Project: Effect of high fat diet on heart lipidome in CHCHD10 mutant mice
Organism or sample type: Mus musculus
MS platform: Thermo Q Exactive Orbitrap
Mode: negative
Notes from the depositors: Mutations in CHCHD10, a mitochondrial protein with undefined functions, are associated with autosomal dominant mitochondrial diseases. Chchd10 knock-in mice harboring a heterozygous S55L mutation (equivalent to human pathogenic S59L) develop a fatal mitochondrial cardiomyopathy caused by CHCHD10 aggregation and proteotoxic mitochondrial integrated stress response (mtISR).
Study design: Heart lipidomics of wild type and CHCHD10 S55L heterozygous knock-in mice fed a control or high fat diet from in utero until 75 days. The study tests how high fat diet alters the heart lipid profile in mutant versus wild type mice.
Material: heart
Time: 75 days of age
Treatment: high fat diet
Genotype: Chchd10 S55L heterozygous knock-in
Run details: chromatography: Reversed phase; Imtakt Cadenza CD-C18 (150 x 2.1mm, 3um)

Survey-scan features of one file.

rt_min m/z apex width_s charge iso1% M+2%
17.38 852.5761 2.5e7 13 1 51 -
17.38 862.5969 2.6e6 11 - - -
17.38 1572.1014 8.4e5 9 1 72 59
17.40 764.5238 1.0e8 10 1 48 13
17.40 832.5116 2.4e6 13 1 46 -
17.40 1530.0527 1.6e6 8 1 105 53
17.40 1548.0983 8.3e5 13 1 84 44
17.44 911.5656 5.1e6 10 1 56 19
17.46 797.6045 1.4e7 10 1 46 12
17.46 761.5822 2.7e6 11 1 46 14
17.46 791.5406 2.1e6 17 1 34 -
17.46 879.5955 1.1e6 22 - - -
17.46 796.5981 9.3e5 11 - - -
17.48 887.5656 7.7e7 11 1 52 16
17.48 955.5533 1.2e6 10 1 63 -
17.50 810.5655 2.1e7 11 1 50 14
17.54 1223.7632 1.8e6 10 1 72 29
17.56 776.5509 7.9e5 9 1 26 -
17.57 1207.7684 7.7e6 9 1 72 29
17.57 840.5764 4.6e6 10 1 52 15
17.61 782.4957 1.3e6 8 1 42 13
17.63 714.5083 5.3e7 10 1 45 11
17.63 899.5655 1.5e6 10 1 55 21
17.65 1462.0277 3.0e6 9 1 86 41
17.69 746.5135 2.9e8 10 1 49 13
17.69 1494.0326 9.2e6 8 1 102 52
17.69 814.5009 4.4e6 13 1 47 15
17.69 809.5102 1.1e6 15 - - -
17.69 597.4848 1.1e6 11 1 35 -
17.71 836.5450 2.0e7 14 1 54 16
17.71 776.5220 5.6e6 9 1 49 14
17.71 580.4948 2.6e6 9 1 35 8
17.73 740.5245 6.2e7 11 1 45 11
17.73 1488.0432 3.8e6 8 1 95 47
17.75 1233.7833 1.2e6 11 1 70 28
17.75 808.5111 9.1e5 14 - - -
17.77 1520.0481 4.4e6 9 1 104 51
17.77 918.5871 1.4e6 9 1 53 22
17.78 812.5449 8.0e6 13 1 49 15
17.78 1514.0565 1.5e6 9 1 85 37
17.80 772.5288 1.2e8 10 1 51 14
17.80 1546.0631 2.2e6 7 1 97 44
17.82 812.5818 6.7e6 10 1 50 16
17.82 840.5162 2.4e6 9 1 51 17
17.84 786.5652 6.1e6 9 1 49 -
17.86 838.5966 6.9e6 10 1 54 13
17.88 816.5769 7.7e6 10 1 47 -
17.88 761.5339 2.2e6 10 1 41 13
17.90 854.5923 1.5e7 13 1 53 15
17.90 1580.1048 7.8e5 10 1 99 -
17.92 904.6075 7.0e5 8 1 68 -
17.92 948.5849 6.8e5 15 - - -
17.94 913.5813 1.5e7 13 1 55 18
17.96 878.5922 2.8e8 10 1 55 17
17.96 868.5640 2.4e6 14 1 57 47
17.96 895.5815 2.2e6 16 1 59 17
17.96 219.6506 7.1e5 10 - - -
17.98 946.5794 4.2e6 15 1 54 -
17.98 818.5720 2.5e6 10 1 46 -
17.98 1582.1176 9.7e5 13 1 88 52
18.00 764.5238 2.5e7 11 1 48 -
18.00 887.5650 1.9e7 11 1 52 17
18.00 799.5488 1.0e6 13 1 50 -
18.00 1598.1145 7.1e5 10 1 107 -
18.00 798.5437 6.6e5 10 - - -
18.01 922.5809 1.5e6 13 1 55 18
18.03 1543.1444 8.8e5 9 1 82 44
18.05 775.5481 3.4e6 11 1 30 14
18.07 709.5522 2.0e7 10 1 46 10
18.07 790.5393 2.0e7 10 1 52 15
18.09 708.5460 1.4e6 10 - - -
18.13 766.5361 4.5e6 20 1 45 14
18.13 836.5818 3.8e6 9 1 52 -
18.13 788.5813 1.9e6 10 1 52 -
18.13 1556.1063 9.2e5 8 1 95 57
18.17 752.5234 4.8e6 10 1 49 13
18.17 790.5015 2.2e6 9 1 46 12
18.17 1446.0335 1.4e6 8 1 102 49
18.17 814.5966 9.7e5 9 1 49 -
18.19 722.5136 9.7e7 9 1 46 12
18.21 838.5602 1.8e7 9 1 51 15
18.21 846.5478 1.6e6 8 1 56 13
18.21 1456.0746 1.6e6 8 1 104 64
18.21 1472.0487 1.5e6 8 1 88 46
18.21 816.5179 1.3e6 9 1 46 -
18.21 760.5289 1.2e6 10 - - -
18.21 894.5868 1.0e6 9 - - -
18.21 768.5312 7.5e5 7 1 46 33
18.23 778.5608 7.7e7 10 1 46 12
18.23 1512.1206 8.4e5 7 1 98 39
18.23 718.5396 8.3e5 10 1 41 -
18.23 1498.0639 6.8e5 8 1 84 70
18.24 748.5289 7.8e7 10 1 47 12
18.24 1482.0901 2.4e6 8 1 96 49
18.26 592.5288 5.3e6 8 1 37 7
18.26 1538.1351 2.2e6 7 1 84 36
18.26 821.5660 1.2e6 10 1 48 20
18.26 1253.0532 1.2e6 8 1 66 26
18.28 565.5098 2.4e6 8 1 39 30
18.28 1508.1058 2.1e6 8 1 81 41
18.28 872.5619 2.1e6 9 1 56 19
18.28 643.5260 1.6e6 15 1 40 10
18.28 794.5446 1.4e6 7 1 79 49
18.30 804.5765 2.0e8 11 1 49 14
18.30 775.5975 4.6e7 10 1 48 13
18.30 863.5654 7.7e6 11 1 48 15
18.30 1564.1530 3.7e6 7 1 91 46
18.30 744.5546 1.9e6 10 1 45 8
18.30 1279.0685 1.8e6 8 1 71 27
18.30 1535.1826 1.5e6 8 1 107 63
18.30 715.5729 1.1e6 10 - - -
18.30 843.5878 7.1e5 9 1 36 -
18.32 575.5385 5.5e7 10 1 37 8
18.32 1558.1214 1.1e6 9 1 111 47
18.32 1588.1478 8.4e5 9 1 105 108
18.34 574.5324 3.7e6 10 - - -
18.34 529.5324 1.8e6 11 1 36 5
18.38 1585.1940 1.9e6 9 1 101 62
18.38 553.4951 6.8e5 10 1 43 -
18.40 854.5921 4.8e8 9 1 53 16
18.40 922.5798 4.3e6 9 1 52 15
18.40 844.5635 3.1e6 9 1 54 40
18.40 871.5816 2.3e6 13 1 41 -
18.40 213.6507 1.3e6 9 - - -
18.42 794.5735 3.6e6 9 1 53 18
18.44 880.6071 3.1e7 11 1 54 16
18.45 728.5242 2.3e6 10 1 50 12
18.45 1321.0781 1.6e6 7 1 78 33
18.47 593.5326 8.5e5 9 - - -
18.47 870.5830 7.8e5 8 - - -
18.49 889.5813 6.2e6 9 1 44 13
18.49 1550.1142 2.1e6 9 1 91 43
18.51 698.5131 1.1e7 10 1 43 10
18.51 801.6125 9.0e6 10 1 48 14
18.51 760.5293 5.2e6 11 1 49 19
18.51 816.5549 2.0e6 11 1 53 19
18.51 1490.0589 1.2e6 7 1 76 48
18.53 790.5397 6.6e8 10 1 51 14
18.53 1582.0844 2.6e7 7 1 103 56
18.53 750.5443 7.3e6 11 1 44 12
18.53 766.5396 5.0e6 14 1 60 16
18.53 858.5262 4.8e6 10 1 55 18
18.53 1547.1511 1.3e6 6 1 88 44
18.53 853.5348 8.3e5 8 - - -
18.53 1542.0869 6.7e5 7 1 109 59
18.55 789.9560 7.2e5 10 1 56 -
18.59 788.5454 1.4e7 10 1 50 -
18.59 724.5292 6.0e6 10 1 55 12
18.61 1576.1315 2.0e7 8 1 99 53
18.63 862.5946 1.9e6 10 1 48 -
18.65 829.9616 6.9e5 6 - - -
18.66 830.5924 7.1e8 11 1 51 14
18.66 775.5495 5.8e6 19 1 61 19
18.66 207.6505 1.7e6 11 - - -
18.66 838.5966 1.7e6 11 1 58 -
18.66 848.5860 1.4e6 17 1 31 -
18.66 207.9012 8.7e5 11 - - -
18.68 770.5697 5.4e6 11 1 53 17
18.68 820.5637 4.2e6 14 1 66 37
18.68 736.5318 6.5e5 7 - - -
18.70 830.6575 2.1e6 8 1 67 -
18.70 830.6986 1.5e6 10 1 51 -
18.72 823.5637 6.8e5 14 - - -
18.74 898.5796 5.4e6 15 1 49 17
18.74 847.5812 3.2e6 15 - - -
18.74 1534.1209 1.7e6 8 1 121 68
18.74 814.5584 6.9e5 15 - - -
18.78 748.5290 3.4e7 9 1 49 -
18.80 690.5083 1.1e6 9 1 40 -
18.80 726.5450 9.1e5 8 1 29 -
18.82 774.5445 7.5e6 9 - - -
18.82 1261.8152 1.2e6 9 1 71 36
18.84 1502.1163 7.1e5 7 1 96 52
18.86 716.5240 1.8e7 10 1 45 11
18.86 906.6231 2.4e6 9 1 58 24
18.86 801.5655 1.7e6 9 1 50 -
18.86 1251.7948 1.3e6 10 1 77 32
18.87 1552.1319 5.5e6 9 1 102 51
18.87 1516.0752 8.0e5 7 1 90 -
18.89 834.5274 6.2e6 15 1 48 15
18.89 840.6115 2.0e6 13 1 49 16
18.89 1484.0699 1.6e6 7 1 87 44
18.89 1558.0816 1.4e6 15 1 99 -
18.89 829.5342 1.0e6 15 - - -
18.91 1556.0631 6.7e5 13 1 98 -
18.93 766.5398 6.3e8 11 1 49 13
18.93 1534.0850 3.3e7 10 1 98 49
18.93 1235.7994 3.5e6 11 1 72 32
18.93 864.6121 1.4e6 15 1 54 -
18.93 767.0895 7.1e5 10 1 57 -
18.95 880.6074 3.6e7 11 1 55 18
18.95 1560.0978 3.1e6 10 1 85 48
18.95 736.5305 2.0e6 11 1 42 -
18.97 777.6103 1.2e6 13 1 46 17
18.97 766.4253 7.1e5 8 - - -
19.01 792.5543 3.5e7 11 1 51 13
19.01 1578.1467 5.7e6 9 1 102 53
19.03 856.6075 8.1e7 10 1 51 15
19.03 762.5715 1.8e6 9 1 51 -
19.03 873.5998 7.7e5 8 1 48 -
19.03 846.5776 7.5e5 9 - - -
19.07 788.5808 6.7e6 9 1 41 -
19.07 818.5928 5.2e6 9 1 51 16
19.07 924.5953 1.1e6 9 1 68 25
19.09 789.6136 3.2e6 9 1 53 16
19.09 838.5966 3.0e6 9 1 52 -
19.09 1233.7345 1.9e6 10 1 74 23
19.09 868.6062 1.7e6 9 1 53 16
19.12 1510.0842 2.9e6 9 1 90 44
19.12 1555.1504 1.6e6 7 1 49 22
19.12 770.5628 6.6e5 9 1 42 -
19.14 1528.1300 1.2e6 8 1 74 47
19.14 805.5344 7.3e5 10 1 56 -
19.16 810.5272 4.5e6 14 1 50 14
19.18 742.5400 3.8e8 10 1 46 12
19.18 1486.0853 1.4e7 8 1 98 49
19.18 800.5594 2.7e6 10 1 57 -
19.18 1280.0517 1.1e6 8 1 82 40
19.18 1543.0892 8.7e5 13 - - -
19.18 572.4822 7.7e5 11 1 47 36
19.18 536.5035 7.1e5 9 1 39 -
19.20 582.5104 2.0e7 9 1 38 8
19.20 599.5008 4.0e6 11 1 36 9
19.20 780.5539 2.1e6 10 1 48 16
19.22 1518.0899 1.3e7 9 1 102 54
19.22 1494.0894 1.8e6 9 1 96 54
19.22 804.5540 1.5e6 8 1 37 -
19.22 1312.0556 6.7e5 8 1 83 36
19.24 774.5444 2.6e8 10 1 51 14
19.24 750.5442 3.4e7 10 1 49 -
19.24 1550.0948 5.6e6 8 1 90 53
19.24 764.5830 2.0e6 13 1 52 -
19.24 1526.0947 1.9e6 8 1 97 -
19.24 815.6299 1.5e6 9 1 39 -
19.24 1542.0866 1.2e6 13 - - -
19.26 790.5955 3.8e6 13 1 53 15
19.26 842.5319 3.4e6 13 1 47 -
19.33 844.6076 4.9e6 9 1 49 13
19.33 840.6128 2.2e6 9 1 45 12
19.35 882.6231 3.4e7 9 1 54 17
19.35 608.5262 1.3e7 10 1 40 9
19.35 625.5163 5.0e6 10 1 42 11
19.35 598.4978 1.1e6 8 - - -
19.35 950.6096 8.0e5 9 1 58 21
19.35 814.5952 7.3e5 10 1 54 -
19.37 818.5694 1.3e6 10 1 50 17
19.37 1568.1038 1.2e6 10 1 96 -
19.37 1536.0993 8.4e5 13 1 107 -
19.39 1209.7344 9.0e5 13 1 72 -
19.39 906.6243 8.7e5 9 1 56 -
19.39 865.5805 8.1e5 14 1 68 24
19.43 792.5551 1.5e8 10 1 50 14
19.43 1586.1151 2.6e6 8 1 93 53
19.43 1570.1161 9.9e5 12 1 88 53
19.45 860.5429 3.3e6 12 1 53 18
19.45 762.5441 6.9e5 9 1 54 -
19.47 753.5600 3.6e6 16 1 26 5
19.47 1562.1137 1.5e6 8 1 79 41
19.47 1249.8154 1.4e6 9 1 69 32
19.49 768.5551 3.6e7 10 1 47 13
19.51 836.5436 1.0e6 9 1 60 22
19.51 891.5979 6.4e5 10 1 62 18
19.53 730.5399 1.1e6 10 1 54 15
19.54 1544.1050 8.7e5 9 1 93 67
19.56 674.5131 1.4e6 9 1 35 -
19.56 1520.1042 6.7e5 9 1 68 44
19.58 1185.7352 4.5e7 9 1 71 28
19.58 818.5327 2.3e6 8 1 50 12
19.58 780.5540 2.2e6 9 1 46 14
19.58 1207.7166 9.0e5 9 1 67 -
19.60 750.5448 1.2e8 9 1 47 13
19.60 700.5290 1.2e7 9 1 43 -
19.60 1502.0952 1.9e6 7 1 94 49
19.60 1528.1110 8.5e5 8 1 109 61
19.60 1512.1369 7.9e5 7 1 91 48
19.60 962.6790 7.4e5 9 1 51 18
19.62 776.5601 3.3e7 11 1 50 -
19.62 806.5924 2.9e7 9 1 51 13
19.64 1538.1525 4.3e6 9 1 88 50
19.68 1564.1665 1.4e6 10 1 90 49
19.68 1594.1973 9.1e5 8 1 99 54
19.70 832.6080 3.2e8 10 1 50 15
19.70 822.5803 2.6e6 13 1 52 46
19.70 772.5854 2.4e6 10 1 53 15
19.70 208.1544 8.1e5 10 - - -
19.72 900.5954 4.6e6 14 1 53 16
19.74 849.5970 2.5e6 15 1 55 15
19.74 1591.2375 2.1e6 9 1 97 54
19.76 803.6291 4.3e7 9 1 49 13
19.77 855.6596 1.1e7 13 1 58 18
19.77 702.5412 1.5e6 18 1 54 8
19.77 871.6149 8.3e5 11 1 45 -
19.77 743.6044 8.1e5 11 1 52 15
19.79 1582.1787 1.4e6 7 1 99 54
19.79 842.5901 7.5e5 13 1 63 -
19.81 794.5711 5.0e7 9 1 50 13
19.81 858.6231 4.0e7 12 1 52 15
19.81 756.5553 1.8e6 9 1 48 13
19.81 816.5770 7.1e5 14 - - -
19.83 753.5636 2.9e6 12 1 26 6
19.83 818.5708 2.1e6 10 1 57 -
19.85 1211.7511 2.7e6 13 1 71 28
19.85 788.5614 8.9e5 9 1 39 -
19.87 726.5450 3.5e7 10 1 48 12
19.87 829.6451 1.6e7 12 1 53 16
19.87 778.5760 9.7e6 12 1 49 13
19.87 794.5362 1.1e6 9 - - -
19.87 926.6109 1.1e6 15 1 62 24
19.87 862.5582 1.1e6 13 1 51 16
19.87 764.5602 1.0e6 12 1 50 -
19.89 596.5263 1.7e6 9 1 40 -
19.89 875.6138 7.2e5 16 1 53 13
19.91 649.5142 2.0e6 10 1 40 11
19.93 581.5266 3.4e7 9 1 39 9
19.93 571.4979 2.7e6 10 1 38 30
19.95 598.5167 1.2e7 10 1 38 8
19.97 1263.8315 1.4e6 9 1 72 33
19.99 802.5766 1.5e6 9 1 46 -
20.04 776.5604 2.8e7 10 1 50 -
20.04 844.5477 1.5e6 9 1 61 -
20.04 729.5644 1.1e6 9 1 26 6
20.06 718.5400 3.5e6 9 1 42 10
20.14 744.5558 8.2e7 10 1 46 12
20.14 812.5431 4.0e6 12 1 45 14
20.14 1490.1172 1.6e6 9 1 94 46
20.14 820.5862 7.3e5 12 1 44 -
20.16 807.5515 7.8e5 10 1 49 17
20.18 829.5342 7.3e5 14 1 45 13
20.20 875.6865 1.5e6 10 1 52 17
20.20 764.5605 6.6e5 10 1 51 -
20.24 805.6443 1.2e6 9 1 47 12
20.24 884.6395 1.1e6 11 - - -
20.26 770.5714 8.3e6 13 1 46 13
20.26 846.6239 2.8e6 9 1 51 14
20.28 800.6267 1.5e6 8 1 54 16
20.28 790.5983 7.8e5 9 1 49 21
20.28 849.6703 6.8e5 9 1 53 19
20.30 885.6378 8.5e5 13 1 45 14
20.32 1187.7513 9.8e6 21 1 70 27
20.32 817.6458 7.9e6 11 1 49 14
20.32 1209.7334 8.8e5 13 1 75 -
20.34 828.5924 1.9e6 9 1 55 -
20.39 802.5762 2.8e7 9 1 52 15
20.41 778.5764 3.9e7 8 1 49 -
20.41 843.6603 6.5e6 10 1 55 16
20.41 1213.7672 3.2e6 20 1 72 29
20.41 846.5636 2.4e6 10 1 49 -
20.41 870.5637 1.6e6 10 1 53 -
20.43 792.6131 1.9e6 10 1 50 15
20.51 610.5421 3.3e7 9 1 41 10
20.51 678.5296 1.1e6 10 1 45 11
20.51 564.5349 8.5e5 9 1 42 9
20.53 627.5321 2.1e7 10 1 40 9
20.53 600.5136 7.4e6 9 1 41 34
20.59 780.5911 9.5e6 9 1 48 14
20.59 848.5792 9.6e5 8 1 53 -
20.61 805.5956 1.8e6 16 - - -
20.63 653.5479 1.1e7 9 1 44 10
20.63 626.5291 3.8e6 10 - - -
20.63 796.5865 8.6e5 10 1 51 14
20.65 636.5577 1.8e7 10 1 42 10
20.67 990.7109 8.7e5 9 1 65 28
20.70 860.6392 5.4e6 12 1 50 16
20.70 702.5449 3.6e6 10 1 43 34
20.70 688.5890 6.9e5 10 1 50 11
20.72 857.6759 4.5e7 9 1 54 16
20.72 778.5762 1.8e7 9 1 48 -
20.72 728.5606 1.1e7 10 1 47 -
20.72 925.6636 2.9e6 10 1 53 17
20.72 874.6654 2.2e6 10 1 58 16
20.72 847.6458 9.2e5 10 - - -
20.74 834.6239 5.4e6 9 1 50 14
20.74 797.6489 7.7e5 10 1 53 18
20.84 821.6325 1.3e6 12 1 52 34
20.86 831.6610 5.5e7 10 1 52 15
20.86 899.6478 3.8e6 12 1 48 16
20.86 848.6501 3.2e6 13 1 49 16
20.86 771.6335 1.1e6 10 1 52 11
20.86 844.6082 6.6e5 14 1 52 23
20.90 730.5719 1.3e6 20 1 55 13
20.92 754.5765 4.7e6 9 1 47 -
20.94 612.5580 7.5e5 9 1 42 9
21.00 1189.7673 1.9e6 28 1 70 25
21.02 766.5406 2.0e6 5 1 45 19
21.02 830.5947 1.8e6 5 1 56 -
21.02 742.5410 1.4e6 5 1 43 -
21.02 790.5405 1.1e6 5 1 56 -
21.02 774.5458 9.5e5 5 1 50 -
21.02 792.5563 8.0e5 5 1 46 -
21.02 854.5932 7.3e5 5 1 52 -
21.06 624.5580 2.5e6 9 1 42 -
21.06 641.5482 2.0e6 8 1 40 10
21.08 772.5872 3.2e6 11 1 49 13
21.08 804.5929 1.5e6 9 1 53 -
21.09 756.5887 7.5e5 19 1 47 16
21.11 746.5717 3.0e6 9 1 46 12
21.13 609.5583 2.2e7 8 1 42 9
21.13 626.5483 1.6e7 11 1 40 9
21.13 599.5298 3.7e6 9 1 37 30
21.13 677.5458 1.4e6 11 1 40 11
